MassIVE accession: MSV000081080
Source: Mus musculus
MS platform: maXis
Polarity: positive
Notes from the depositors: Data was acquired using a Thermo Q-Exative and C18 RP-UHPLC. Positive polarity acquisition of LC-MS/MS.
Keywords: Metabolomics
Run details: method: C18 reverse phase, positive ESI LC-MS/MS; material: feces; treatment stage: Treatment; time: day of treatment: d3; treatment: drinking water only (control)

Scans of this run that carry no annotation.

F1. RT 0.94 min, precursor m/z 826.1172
    Peak m/z    abundance
-------------------------
    144.0808          2.2
    146.0600          3.5
    188.0707         43.0
    189.0730          5.4
    205.0970         21.8
    206.0999          4.7
    540.0057          2.7
    622.0277        100.0
    623.0302         14.9
    624.0336          2.6

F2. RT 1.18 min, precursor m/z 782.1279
    Peak m/z    abundance
-------------------------
    144.0811        100.0
    145.0838         13.0
    161.1076         14.4
    162.1099          2.1
    622.0285         16.7
    623.0304          3.2

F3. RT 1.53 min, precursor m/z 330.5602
    Peak m/z    abundance
-------------------------
    144.0439          9.2
    162.0551        100.0
    163.0585          9.9
    202.0173         14.7
    208.0604          8.3
    220.0276         12.5
    238.0362         13.5
    246.0067         20.3
    264.0182         25.5
    282.0284         24.6

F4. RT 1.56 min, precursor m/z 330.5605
    Peak m/z    abundance
-------------------------
    144.0440         10.1
    162.0553        100.0
    163.0573         13.5
    202.0183         10.5
    220.0281         13.5
    236.0225         10.0
    238.0378         12.3
    246.0065         14.2
    264.0176         24.6
    282.0280         22.2

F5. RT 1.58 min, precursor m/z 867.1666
    Peak m/z    abundance
-------------------------
    208.0605          2.1
    246.0087          2.0
    264.0192          2.8
    282.0290          7.9
    453.0595        100.0
    454.0623         22.9
    455.0653          3.8
    471.0704         27.9
    472.0725          5.9
    473.0777          2.0

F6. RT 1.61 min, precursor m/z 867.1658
    Peak m/z    abundance
-------------------------
    264.0188          4.8
    282.0292          6.5
    453.0598        100.0
    454.0631         20.8
    455.0639          4.6
    471.0701         26.4
    472.0731          7.6

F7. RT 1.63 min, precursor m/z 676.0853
    Peak m/z    abundance
-------------------------
    162.0561         13.6
    379.0373         17.4
    397.0482         26.3
    399.0631         23.3
    423.0259         33.4
    424.0310         13.6
    425.0400         26.9
    451.0223         15.8
    469.0331        100.0
    470.0331         31.7

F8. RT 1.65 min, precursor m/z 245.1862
    Peak m/z    abundance
-------------------------
    116.0480         20.4
    144.0446         20.1
    162.0547        100.0
    163.0573         16.9
    174.0228         22.5
    184.0057         17.9
    202.0172         21.0
    206.0125         25.9
    220.0270         20.2
    238.0396         18.3

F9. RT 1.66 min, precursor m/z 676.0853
    Peak m/z    abundance
-------------------------
    379.0321         25.0
    381.0532         20.4
    396.0398         16.9
    397.0444         15.9
    399.0595         23.6
    423.0272         20.0
    424.0329         18.8
    425.0416         30.3
    469.0317        100.0
    470.0351         40.1

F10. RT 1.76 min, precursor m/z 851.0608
    Peak m/z    abundance
-------------------------
    230.0432        100.0
    231.0457         16.0
    231.1163          4.0
    232.0485          3.5
    437.0775          4.5
    498.9723          3.5
    538.4875          3.4
    622.0381          3.8
    644.0049         14.9
    645.0114          3.5

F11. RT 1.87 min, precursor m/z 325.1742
    Peak m/z    abundance
-------------------------
    107.0456         17.7
    108.0468         12.9
    109.0991         13.8
    162.0545         14.8
    189.1020         17.4
    207.1122        100.0
    212.1260         11.1
    213.1203         13.7
    280.1674         19.6
    325.1736         39.3

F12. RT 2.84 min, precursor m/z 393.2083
    Peak m/z    abundance
-------------------------
    110.0706         11.6
    120.0812         13.1
    129.1017         12.2
    136.0744         11.0
    185.1703         11.0
    187.1434         15.4
    219.1165         10.9
    249.1288         10.9
    321.0700         17.4
    393.2094        100.0

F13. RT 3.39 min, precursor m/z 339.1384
    Peak m/z    abundance
-------------------------
    116.0691         45.6
    120.0786         52.2
    132.0885         33.1
    172.0263         35.7
    173.1339         30.0
    182.0489         43.8
    208.0312         65.1
    245.1041        100.0
    265.0847         55.2
    302.1747         38.3

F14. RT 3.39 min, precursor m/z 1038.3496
    Peak m/z    abundance
-------------------------
    138.0560         21.0
    163.0605         27.0
    168.0665         26.4
    186.0762         33.4
    187.0592         14.1
    204.0870        100.0
    205.0716         23.5
    235.0825         30.6
    408.1467         39.1
    621.3141         16.7

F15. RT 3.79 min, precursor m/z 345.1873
    Peak m/z    abundance
-------------------------
    116.0690          4.0
    172.0268          2.2
    175.0783          3.3
    207.0984          2.6
    215.1225          2.2
    216.1046          2.3
    273.1670        100.0
    274.1708         10.1
    275.1730          4.6
    345.1878         64.3

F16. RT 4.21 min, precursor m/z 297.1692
    Peak m/z    abundance
-------------------------
    124.0759         67.7
    125.0826         40.1
    136.0754         53.0
    164.0711         69.8
    211.1225         60.5
    212.1286         39.9
    226.1427         40.3
    269.1290         48.6
    283.1420         43.9
    285.1587        100.0

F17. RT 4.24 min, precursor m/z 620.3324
    Peak m/z    abundance
-------------------------
    206.1185         36.1
    277.1904         22.2
    331.9533         18.5
    393.9698         22.2
    454.2683         21.9
    455.9860         20.0
    475.9930         20.8
    477.9906         46.2
    540.0062        100.0
    558.0161         33.8

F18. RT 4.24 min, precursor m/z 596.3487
    Peak m/z    abundance
-------------------------
    343.1653         47.6
    344.1720        100.0
    345.1766         44.3
    346.1797         11.3
    468.2479         13.0
    469.2553         13.8
    470.2636         18.8
    471.2655          7.3
    593.3314         20.0
    594.3353         16.7

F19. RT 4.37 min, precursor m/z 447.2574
    Peak m/z    abundance
-------------------------
    134.0276          5.6
    136.0618          6.7
    145.0253          7.0
    145.1024          5.7
    199.1498          5.6
    375.2344        100.0
    376.2381         20.3
    414.3330          6.3
    445.2578         10.1
    447.2552         75.2

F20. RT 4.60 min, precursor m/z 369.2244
    Peak m/z    abundance
-------------------------
    119.0875         11.7
    133.1010         19.7
    145.1014         14.5
    159.1183         19.4
    169.0986         12.7
    189.1295         11.5
    213.1602         11.0
    227.1772         18.7
    234.1477         14.7
    369.2233        100.0

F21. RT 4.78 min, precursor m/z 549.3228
    Peak m/z    abundance
-------------------------
     88.0419          3.8
     91.0518          4.8
    123.0424          3.9
    177.0527          7.1
    184.0727          4.0
    477.3047         57.4
    478.3072         13.7
    529.3102          4.1
    547.3569          8.3
    549.3231        100.0

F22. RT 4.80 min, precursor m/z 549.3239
    Peak m/z    abundance
-------------------------
    145.0303          6.5
    153.0546          6.2
    477.3009         75.6
    478.3078         12.1
    479.3020          7.1
    491.3166          6.8
    529.3082          6.3
    530.3113          7.0
    547.3580         33.8
    549.3228        100.0

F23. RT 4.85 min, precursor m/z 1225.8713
    Peak m/z    abundance
-------------------------
    337.2516          6.9
    355.2632         70.4
    356.2661         20.3
    373.2737        100.0
    374.2765         25.1
    375.2798          3.4
    391.2838         18.2
    392.2868          4.0
    409.2938          3.5
    817.5810          4.7

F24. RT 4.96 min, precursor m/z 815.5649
    Peak m/z    abundance
-------------------------
    159.1164         12.0
    335.2359         12.9
    353.2471         46.3
    354.2514         13.7
    355.2618        100.0
    356.2631         26.3
    371.2575         29.7
    373.2728         66.8
    374.2749         14.2
    389.2678         14.8

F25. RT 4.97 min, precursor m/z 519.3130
    Peak m/z    abundance
-------------------------
    144.0814          4.2
    197.1279          8.1
    200.1425          6.0
    215.1177          8.6
    227.1544          5.3
    328.2001          5.8
    447.2928         79.5
    448.2946         20.5
    449.2982          4.8
    519.3128        100.0

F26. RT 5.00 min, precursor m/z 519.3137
    Peak m/z    abundance
-------------------------
    215.1163          1.7
    328.2018          1.7
    447.2929         70.8
    448.2955         17.4
    449.2999          3.5
    517.3454          1.5
    519.3135        100.0

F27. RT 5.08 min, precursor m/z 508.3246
    Peak m/z    abundance
-------------------------
    105.0678         58.3
    145.1026         71.2
    151.1138         54.0
    159.1164         64.9
    246.1573         97.4
    304.1896         60.9
    312.1933        100.0
    393.2719         78.8
    491.3430         84.4
    508.3246         54.6

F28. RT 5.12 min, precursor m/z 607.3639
    Peak m/z    abundance
-------------------------
    148.0740          6.9
    167.0703          7.0
    168.1007          6.3
    289.0949          7.5
    289.1512         11.5
    445.3507          6.2
    535.3427         21.8
    536.3451          6.4
    605.3353          7.0
    607.3636        100.0

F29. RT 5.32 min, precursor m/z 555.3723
    Peak m/z    abundance
-------------------------
    103.0757         26.3
    131.0694        100.0
    132.0732         19.6
    269.2210         17.6
    277.0920         15.4
    294.2112         13.6
    455.3087         53.0
    456.3144         15.7
    553.3260         16.3
    553.3787         28.7

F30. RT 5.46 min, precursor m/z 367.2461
    Peak m/z    abundance
-------------------------
    114.0591          9.6
    125.0945          9.3
    133.1004         12.4
    155.0864         12.2
    163.1495          9.9
    257.1200         12.3
    297.1781         10.6
    334.3129         14.7
    365.2307         11.2
    367.2455        100.0
